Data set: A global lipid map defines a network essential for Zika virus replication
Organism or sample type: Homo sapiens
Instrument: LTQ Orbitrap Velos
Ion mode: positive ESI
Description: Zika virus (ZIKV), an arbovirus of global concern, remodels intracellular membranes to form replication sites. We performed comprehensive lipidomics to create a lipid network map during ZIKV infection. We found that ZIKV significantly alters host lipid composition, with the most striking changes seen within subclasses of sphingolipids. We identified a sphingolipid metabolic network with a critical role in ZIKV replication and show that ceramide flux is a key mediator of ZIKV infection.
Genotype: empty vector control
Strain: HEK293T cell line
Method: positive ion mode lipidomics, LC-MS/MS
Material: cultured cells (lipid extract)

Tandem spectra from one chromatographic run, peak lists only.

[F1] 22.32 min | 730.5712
712.5724	4
590.4548	2
589.5792	100
392.2963	10
391.3081	16
390.3364	10
341.3170	2
340.3069	3
339.2940	2

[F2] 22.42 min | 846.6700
705.5829	18
674.6323	3
661.6138	20
619.7246	2
579.8599	2
554.3649	2
411.2367	2
265.8059	2
184.0739	100
171.9212	2
131.0853	2
125.0006	2
105.0694	2

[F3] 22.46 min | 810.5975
810.6020	5
751.5284	17
627.5350	74
605.5526	52
506.3655	1
504.3476	1
469.2699	2
467.2549	6
267.2696	1
265.2537	3
184.0741	20
146.9823	100
121.1019	1
109.1015	2
97.1013	1
95.0856	2

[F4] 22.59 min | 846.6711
788.6490	35
787.5962	4
786.7228	2
705.6251	16
662.6729	2
661.6667	100

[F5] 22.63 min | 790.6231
790.6152	7
747.6888	2
605.5774	13
525.5334	1
506.3625	1
406.4496	2
186.0203	8
185.0355	24
184.0259	100

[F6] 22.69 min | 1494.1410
918.2024	2
760.8091	22
748.6155	23
747.5286	75
746.6162	29
745.3465	4
734.8646	10
720.6879	2
607.6721	35
606.6334	100
605.7078	78

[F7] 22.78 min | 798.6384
739.5991	4
658.6395	2
657.6685	63
656.6702	8
655.6498	4
615.7347	1
185.0310	2
184.0555	100

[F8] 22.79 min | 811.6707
794.6768	1
793.6640	18
768.4827	2
752.5886	11
751.5505	9
670.6335	10
669.5836	1
628.6854	2
627.6674	1
184.0002	100

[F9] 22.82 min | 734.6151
734.6104	1
636.7232	3
594.4950	2
593.6086	100
556.5349	1
555.5490	55
554.3917	1
537.6072	18
313.3223	5
184.8223	1
184.0432	16

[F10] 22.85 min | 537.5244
537.5197	14
519.4400	4
313.3134	2
297.3237	44
281.2819	100
263.2399	33
257.2322	7
239.2817	16
225.7959	2
225.1287	40
221.1653	2
183.1895	7
179.2307	3
169.1543	12
165.0771	5
155.1155	21
151.1105	4
140.9787	15
139.1516	1
137.1047	5
127.0883	11
125.0773	4
123.0654	10
113.1406	8
99.1192	12

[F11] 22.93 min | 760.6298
760.6331	2
662.6508	1
620.6302	2
619.6059	100
605.6251	29
581.4695	9
563.5910	4
339.3151	1
184.0223	36

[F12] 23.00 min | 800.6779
782.7325	10
781.7471	4
740.6367	2
659.6652	5
658.7079	1
533.4700	2
186.1374	2
185.0710	14
184.0568	100

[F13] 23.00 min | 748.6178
607.6178	16
606.6647	3
605.5896	2
510.4960	1
480.3928	2
479.3758	3
478.4514	1
186.0285	4
185.0396	13
184.0560	100

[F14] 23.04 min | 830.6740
385.2754	2
186.0783	7
185.0775	19
184.0740	100
125.0002	3

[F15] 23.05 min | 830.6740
812.6597	11
787.6711	4
786.7529	3
772.6765	18
771.7443	5
770.7504	8
706.7363	1
689.7382	3
645.6358	18
631.6845	6
492.4126	3
490.4417	2
447.3258	4
446.3994	100
385.2889	23
348.4312	1
186.0792	3
185.0397	15
184.0344	68

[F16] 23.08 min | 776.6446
733.5607	13
635.6290	2
483.3668	1
414.2739	1
186.0920	6
185.0069	22
184.0148	100

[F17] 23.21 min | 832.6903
814.7826	5
775.7452	3
774.6744	100
773.9904	10
773.0363	4
731.4187	8
691.7303	15
670.6653	2
648.3584	2
647.5998	44
633.6628	9
592.5662	1
589.6936	1
493.6044	1
492.4741	4
446.3638	3
443.4213	1
418.4108	11
415.3164	4
390.2888	1
386.4154	1
355.0684	2
183.9971	2

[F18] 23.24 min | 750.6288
750.6310	2
186.0783	10
185.0776	25
184.0741	100
125.0003	2

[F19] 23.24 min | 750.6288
663.5540	1
186.0897	11
185.0389	29
184.0420	100

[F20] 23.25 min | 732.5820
715.6218	1
714.6069	36
713.6242	2
591.7183	7
394.3061	13
393.3156	20
392.3254	12
369.9837	2
369.3129	23
368.3430	33
367.3303	17
366.2700	51
365.2947	100
364.2896	74
341.2899	2
340.3276	5
339.3748	3
267.2712	3
266.2646	2

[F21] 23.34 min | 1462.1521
1462.1429	100
732.5123	43
591.4810	84
321.1798	14

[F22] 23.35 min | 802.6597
759.6000	12
679.5799	2
661.6396	2
186.0103	4
184.9923	20
184.0114	100

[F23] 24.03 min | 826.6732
768.6309	3
767.6224	39
766.6492	100
765.8332	10
764.9808	1
686.6442	2
685.6406	85
643.6644	2
642.7353	3
641.5851	2
627.6856	2
621.7228	1
620.6435	2
619.6362	1
586.4603	3
560.4038	4
504.3838	3
183.9780	65

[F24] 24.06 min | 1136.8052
1120.0081	24
1118.8285	100
1106.9773	15
1102.9546	25
1101.6295	36
1077.9762	34
1075.2163	10
1020.8628	25
1017.0960	27
974.9009	12
924.8383	5
885.4706	17
846.4614	16
825.7315	44
822.9520	14
768.2943	8
632.9296	17
623.4526	35
616.3790	25
518.5880	17
486.6997	19
341.3107	11

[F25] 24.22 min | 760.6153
760.6144	2
743.6457	2
742.6476	40
741.6835	5
619.6174	37
447.4896	2
422.3597	3
421.3591	5
420.3879	3
397.3689	9
396.3629	11
395.3522	6
394.2878	55
393.3087	100
392.3373	67
391.3688	4
390.2979	2
370.3539	1
369.3288	18
368.3297	29
367.3358	17
366.2714	14
365.2851	31
364.2858	25
340.3393	1
295.2975	2
294.3107	1
184.0166	8

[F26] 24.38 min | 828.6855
810.7993	1
768.7517	3
687.7020	3
643.6908	1
629.6555	1
184.0078	100

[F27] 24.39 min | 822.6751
804.6790	1
779.5797	4
763.6385	5
699.5095	1
681.6500	2
536.5890	1
417.3821	1
406.4052	1
184.0530	100

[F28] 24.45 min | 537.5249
519.9337	2
309.3299	3
297.2965	35
281.2285	100
279.8766	2
269.2519	1
263.2745	31
257.3089	6
239.2556	16
225.2108	42
221.2603	3
207.2052	1
193.2491	2
183.1246	8
179.1916	2
169.7897	1
169.1169	13
165.2077	3
155.0568	20
151.1054	5
141.0938	16
137.1788	5
127.0503	13
124.9893	2
123.0641	5
113.0753	10
111.1289	1
99.0150	11

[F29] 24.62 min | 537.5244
519.7005	3
451.5369	1
309.2830	4
297.2452	40
282.1487	3
281.2074	100
263.2781	35
257.3175	6
239.1576	18
225.1955	46
221.2247	3
193.1906	3
183.1763	8
179.2059	7
169.2159	22
165.1247	3
150.0332	1
141.1534	22
139.1641	2
137.1044	9
127.1275	25
125.0687	4
123.1306	11
113.1346	9
111.0866	1
99.0384	16

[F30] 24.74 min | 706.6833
689.6371	6
688.6974	10
675.5152	3
674.3150	5
671.0542	2
653.4179	3
649.7600	3
648.6335	51
646.7413	5
645.3680	3
630.6490	39
628.9002	3
620.4800	3
581.4181	11
580.4794	100
579.5204	38
565.7585	10
547.7871	3
542.6514	4
535.6417	5
454.2581	8
453.5048	7
449.9584	2
380.3900	4
339.4033	3
327.0227	4
308.2752	4
184.0868	12

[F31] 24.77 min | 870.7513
851.6149	1
824.6048	1
632.6396	2
282.2808	2
264.2695	15
184.0740	100
125.0002	3

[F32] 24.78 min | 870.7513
851.8108	1
825.7004	1
824.7344	2
813.3234	3
812.6176	56
810.9526	1
795.5059	3
794.6824	100
685.6902	3
650.5582	12
632.6592	14
614.7071	1
184.0664	9

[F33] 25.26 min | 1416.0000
1398.0869	15
1364.0634	42
1188.1656	39
894.8665	35
881.4158	47
877.5940	17
866.6184	57
852.6713	81
843.0168	100
841.6027	38
826.3282	59
812.6592	85
809.4163	15
623.2937	36
605.6215	51
580.4374	16
576.8879	55

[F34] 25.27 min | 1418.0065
1404.2449	13
1401.1057	54
1385.0940	11
1364.0192	13
1359.7161	8
1358.9740	39
1357.7158	27
1164.9580	80
1080.2307	15
1063.6683	29
871.3141	38
855.5680	39
853.4712	30
851.9108	51
844.5701	100
838.4938	8
826.5656	18
825.5291	35
717.4957	29

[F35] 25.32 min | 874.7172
856.7839	1
839.6171	1
831.7883	2
816.6916	2
689.6840	38
610.5770	3
609.5607	2
601.6462	1
599.3857	1
591.4526	1
506.3498	3
504.5373	1
186.0161	9
184.9853	30
184.0056	100

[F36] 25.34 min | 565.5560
310.1195	4
309.2575	100
297.3656	53
291.2939	44
281.3092	5
267.3088	2
253.8542	2
253.2091	50
239.2447	19
235.2927	2
221.1889	3
211.2159	8
197.1965	23
193.2171	2
183.1772	32
179.2141	4
169.8559	2
169.1193	32
165.1785	4
155.1427	25
151.1482	6
141.0712	21
139.0872	2
137.1610	7
127.1190	18
125.1251	2
123.1459	7
113.1421	13

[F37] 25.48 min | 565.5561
556.6722	2
548.5957	1
325.3589	5
309.3051	100
297.2765	38
292.0313	1
291.3116	42
281.3233	11
253.1888	49
239.2347	20
235.2790	1
211.1954	7
197.1319	19
193.2308	3
183.1645	29
169.8843	1
169.1678	33
165.1597	4
155.1044	18
151.1420	6
141.1145	17
137.1319	6
127.1046	17
123.1278	8
113.0954	16

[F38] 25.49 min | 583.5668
566.4838	12
565.6371	100
563.6062	3
551.4904	2
550.5212	1
545.3287	2
526.6876	2
523.4847	3
496.6922	1
484.3371	1
469.4189	2
441.4455	1
427.3961	1
405.3456	1
361.2744	2
329.1505	2
313.2684	11

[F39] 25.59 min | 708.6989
708.6948	21
700.5582	5
691.5994	3
690.8371	20
680.6503	9
663.5757	16
662.5820	10
653.3858	3
650.6447	100
648.9680	4
647.6157	3
632.7385	52
622.1308	2
616.8298	3
611.5843	5
586.6641	3
582.8779	3
576.4885	2
575.6971	4
566.7478	3
523.4213	2
452.3145	2
418.4523	2
398.8940	2
358.4041	5
282.3502	5
277.1845	3
177.1465	3

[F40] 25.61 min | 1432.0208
1414.2111	20
1396.1514	49
1385.2504	33
1373.3606	18
1362.7753	25
1301.0404	30
1269.8647	41
1153.9349	68
924.6150	29
885.5258	27
871.8497	28
857.7821	50
853.5093	14
843.2649	22
841.4542	21
837.5206	7
825.6361	9
638.6794	49
611.8519	100
609.6870	33
603.6293	40
577.4327	18

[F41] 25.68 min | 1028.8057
1026.8839	5
1011.7687	7
1010.8603	30
1009.0276	16
999.1493	28
998.1349	4
982.7807	35
968.9580	13
931.6984	9
845.4920	18
828.7999	8
827.6979	3
792.7955	8
776.4840	8
773.7701	3
766.8839	12
765.3781	4
764.6426	100
748.0043	4
746.6330	60
707.9106	6
606.6218	8
565.3345	6
522.4714	7
504.6168	39
503.8101	7
502.3643	13
448.3154	5

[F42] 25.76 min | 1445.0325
1427.3610	100
1412.6785	19
1385.0964	16
1259.2694	12
1193.2015	16
1187.9509	10
1175.8677	8
1167.2257	12
1162.6895	13
1075.7288	15
897.6067	8
891.7335	7
884.0376	11
878.6384	60
877.7806	18
875.5945	28
868.5665	21
867.6298	44
852.7415	62
850.4917	48
849.3986	38
843.6866	16
842.7098	14
836.5836	17
637.6405	11
598.0677	8
593.3079	26
584.3008	20

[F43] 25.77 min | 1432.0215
1415.0336	6
1414.3220	13
1385.7024	6
1372.4518	9
1371.3036	13
1342.2819	9
1175.5306	5
1174.0157	10
1168.2606	7
1108.8527	7
894.1609	5
890.7875	14
877.5153	9
871.4222	11
857.7083	11
855.5690	13
854.6218	85
853.6810	100
852.6935	56
851.4513	10
839.6940	19
837.6431	13
833.5492	10
823.5781	5
581.5564	10
580.7629	14
579.6595	8
578.7273	51

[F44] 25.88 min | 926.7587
911.0620	4
909.0417	52
892.8406	14
890.8755	4
883.1763	10
868.6216	10
867.5638	9
832.8378	4
784.4546	8
756.5940	4
749.7030	8
743.8057	15
741.6291	4
730.6769	6
715.7538	15
692.6667	42
690.6891	4
689.7362	7
674.6044	12
662.5982	100
644.6451	33
522.4112	28
510.3453	4
505.2468	10
504.4915	31
494.3406	10
453.3989	6
323.2684	6

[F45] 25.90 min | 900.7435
883.8619	2
882.8619	4
858.7722	3
842.5413	1
841.8205	1
840.8531	1
828.7989	2
717.8187	2
715.7734	3
690.7794	1
662.5797	4
644.4171	2
604.6570	4
496.4291	1
478.4512	2
184.0179	100

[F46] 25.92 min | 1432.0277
1414.3087	40
1372.3954	15
1371.3033	19
1368.9523	5
1327.7190	4
1194.0582	5
1174.9810	5
1012.8934	5
927.3822	10
881.6212	15
880.5155	8
871.5452	5
855.5385	7
854.5894	65
853.6500	100
852.7140	23
851.4312	9
843.4735	7
837.2804	6
835.5603	11
834.6237	7
828.5531	11
660.4775	5
606.6118	5
581.6133	12
579.7609	28
578.7260	12
478.6716	4

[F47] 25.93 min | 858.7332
840.8426	2
818.5786	2
816.7609	5
800.7280	2
793.6306	1
771.6504	2
717.6964	11
675.7931	1
673.7005	3
602.5041	11
601.5110	8
600.6215	3
599.6417	2
594.6276	2
576.4819	7
575.5602	3
281.0952	6
183.9994	100

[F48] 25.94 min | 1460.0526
1443.0414	22
1442.1149	43
1421.0592	19
1395.3105	20
1327.9938	23
899.5204	18
898.7493	12
897.5344	21
893.6249	12
885.6191	58
885.0149	15
883.5425	49
881.6462	37
879.4448	22
877.6165	13
873.5630	13
871.4757	100
867.4968	34
865.4838	35
857.4554	12
853.5054	49
841.7910	16
829.6278	17
823.3013	22
745.9016	27
637.9080	12
575.6382	56
435.1980	16

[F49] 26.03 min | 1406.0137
1389.2124	53
1388.1743	100
1377.2095	46
1371.1938	37
1346.0582	35
1342.0446	46
1340.3976	43
1223.4944	38
1205.1031	17
1193.3402	22
1138.9839	18
871.5101	42
859.4412	11
857.5934	10
855.7726	18
853.8949	73
852.3473	10
839.2888	41
838.5724	32
830.0170	17
826.5962	69
825.5565	25
806.5559	99
663.7979	17
603.7207	17
551.5443	19
525.6154	13
391.2336	35

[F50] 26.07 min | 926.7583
908.6242	100
897.7556	11
880.6353	12
868.7587	34
867.8146	69
866.6633	13
839.8478	13
813.1027	9
795.6863	10
758.6112	15
743.9223	27
742.7811	10
701.6725	11
692.7048	38
691.6408	14
690.5282	11
674.6061	54
673.6406	23
662.5074	20
649.5066	11
644.4437	21
643.3347	11
626.6848	15
589.6324	15
522.4202	9
504.4509	11
439.3632	11
257.1227	10

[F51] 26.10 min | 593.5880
576.6634	4
337.3176	57
325.3869	12
319.3600	31
313.3737	12
309.3422	22
297.2935	23
295.3469	13
291.3563	7
282.0633	6
281.2720	100
263.9195	4
263.2654	23
253.3134	10
239.2401	15
225.2164	41
211.1385	10
197.2503	13
183.1438	23
169.1783	27
165.1567	5
155.1026	25
151.1390	8
141.1122	22
136.9963	7
127.0346	15
123.0948	5
113.0871	10
